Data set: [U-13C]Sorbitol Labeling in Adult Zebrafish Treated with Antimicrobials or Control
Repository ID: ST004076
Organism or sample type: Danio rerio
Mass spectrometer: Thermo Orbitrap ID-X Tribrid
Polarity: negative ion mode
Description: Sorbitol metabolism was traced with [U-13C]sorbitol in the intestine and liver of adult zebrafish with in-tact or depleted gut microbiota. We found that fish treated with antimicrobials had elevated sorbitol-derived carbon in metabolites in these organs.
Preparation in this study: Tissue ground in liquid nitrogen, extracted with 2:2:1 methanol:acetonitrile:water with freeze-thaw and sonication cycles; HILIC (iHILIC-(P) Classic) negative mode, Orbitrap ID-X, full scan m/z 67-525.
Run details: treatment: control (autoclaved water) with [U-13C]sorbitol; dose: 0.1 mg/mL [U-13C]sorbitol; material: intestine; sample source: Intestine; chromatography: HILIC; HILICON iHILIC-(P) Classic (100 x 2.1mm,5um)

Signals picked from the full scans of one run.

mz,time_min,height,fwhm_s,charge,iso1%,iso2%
892.606,1.35,2.3e4,7,-,-,-
388.216,1.35,1.6e4,6,-,-,-
304.159,1.35,1.6e4,5,-,-,-
863.562,1.35,1.0e4,7,-,-,-
820.597,1.35,9.9e3,4,-,-,-
577.374,1.35,7.6e3,2,-,-,-
540.300,1.35,7.3e3,2,-,-,-
425.220,1.36,3.7e4,7,-,-,-
840.575,1.36,2.3e4,8,1,69,-
791.542,1.36,2.2e4,6,1,31,-
374.128,1.36,1.3e4,4,-,-,-
297.243,1.36,1.2e4,5,-,-,-
222.157,1.36,1.1e4,7,-,-,-
427.235,1.36,1.0e4,6,-,-,-
421.246,1.36,9.7e3,4,-,-,-
307.155,1.36,8.0e3,4,-,-,-
762.508,1.37,1.1e5,6,1,52,20
450.232,1.37,8.0e4,10,-,-,-
376.216,1.37,6.0e4,7,-,-,-
909.549,1.37,5.9e4,5,1,52,25
422.200,1.37,4.8e4,8,1,24,-
468.243,1.37,4.7e4,9,1,28,-
838.560,1.37,4.3e4,6,-,-,-
376.180,1.37,4.2e4,5,-,-,-
746.513,1.37,3.6e4,5,-,-,-
842.591,1.37,3.5e4,5,1,60,-
788.523,1.37,2.9e4,5,1,48,-
786.507,1.37,2.4e4,4,1,58,-
447.187,1.37,2.4e4,4,-,-,-
736.493,1.37,2.0e4,8,1,46,-
297.170,1.37,1.7e4,6,-,-,-
484.201,1.37,1.5e4,5,-,-,-
738.508,1.37,1.5e4,5,1,57,-
573.310,1.37,1.4e4,6,-,-,-
400.216,1.37,1.4e4,5,-,-,-
336.148,1.37,1.3e4,4,-,-,-
193.159,1.37,1.3e4,5,-,-,-
389.164,1.37,1.2e4,3,-,-,-
742.540,1.37,1.2e4,3,-,-,-
470.258,1.37,1.1e4,8,-,-,-
621.416,1.37,1.0e4,4,-,-,-
434.258,1.37,9.4e3,6,-,-,-
606.409,1.37,9.2e3,4,-,-,-
408.185,1.37,6.3e3,3,-,-,-
834.529,1.37,1.0e5,4,1,59,22
885.549,1.37,9.8e4,5,1,59,24
816.576,1.37,9.8e4,7,1,48,-
400.180,1.37,9.5e4,5,1,22,-
236.105,1.37,8.1e4,5,-,-,-
818.591,1.37,5.6e4,7,1,50,-
372.185,1.37,5.2e4,8,-,-,-
806.498,1.37,5.0e4,4,1,47,-
883.533,1.37,4.9e4,4,1,48,-
881.518,1.37,4.4e4,4,1,50,-
555.273,1.37,2.5e4,5,1,37,-
444.242,1.37,2.4e4,6,-,-,-
844.606,1.37,2.1e4,5,1,41,-
907.534,1.37,1.9e4,5,1,92,-
786.529,1.37,1.9e4,7,1,73,-
448.216,1.37,1.8e4,8,-,-,-
714.507,1.37,1.8e4,4,-,-,-
774.543,1.37,1.6e4,3,-,-,-
290.143,1.37,1.5e4,7,-,-,-
410.200,1.37,1.5e4,4,-,-,-
398.164,1.37,1.1e4,6,-,-,-
87.009,1.37,9.0e3,6,-,-,-
73.295,1.37,7.9e3,4,-,-,-
868.606,1.37,5.7e3,4,-,-,-
374.201,1.38,8.7e4,5,1,25,-
221.154,1.38,6.7e4,6,-,-,-
432.206,1.38,6.2e4,5,1,21,-
327.222,1.38,6.0e4,6,-,-,-
398.200,1.38,4.8e4,8,1,39,-
790.539,1.38,4.2e4,6,-,-,-
420.243,1.38,3.1e4,8,-,-,-
861.548,1.38,2.8e4,4,-,-,-
446.258,1.38,2.2e4,5,-,-,-
859.533,1.38,1.8e4,4,-,-,-
371.190,1.38,1.7e4,5,-,-,-
748.528,1.38,1.4e4,4,-,-,-
472.273,1.38,1.2e4,6,-,-,-
197.154,1.38,9.7e3,7,-,-,-
486.217,1.38,8.6e3,4,-,-,-
810.529,1.38,5.9e3,3,-,-,-
876.612,1.38,4.8e3,2,-,-,-
839.564,1.39,2.3e4,5,-,-,-
362.201,1.39,2.0e4,7,-,-,-
857.518,1.39,1.9e4,5,1,59,-
318.228,1.39,1.9e4,5,-,-,-
525.289,1.39,1.7e4,5,-,-,-
329.152,1.39,1.4e4,8,-,-,-
635.453,1.39,9.6e3,7,-,-,-
895.535,1.39,7.4e3,3,-,-,-
300.127,1.39,1.1e5,5,-,-,-
286.202,1.39,4.9e4,5,1,20,-
278.143,1.39,2.1e4,5,-,-,-
169.087,1.39,1.6e4,7,-,-,-
382.146,1.39,1.3e4,5,-,-,-
386.200,1.39,1.2e4,7,-,-,-
374.164,1.39,1.1e4,8,-,-,-
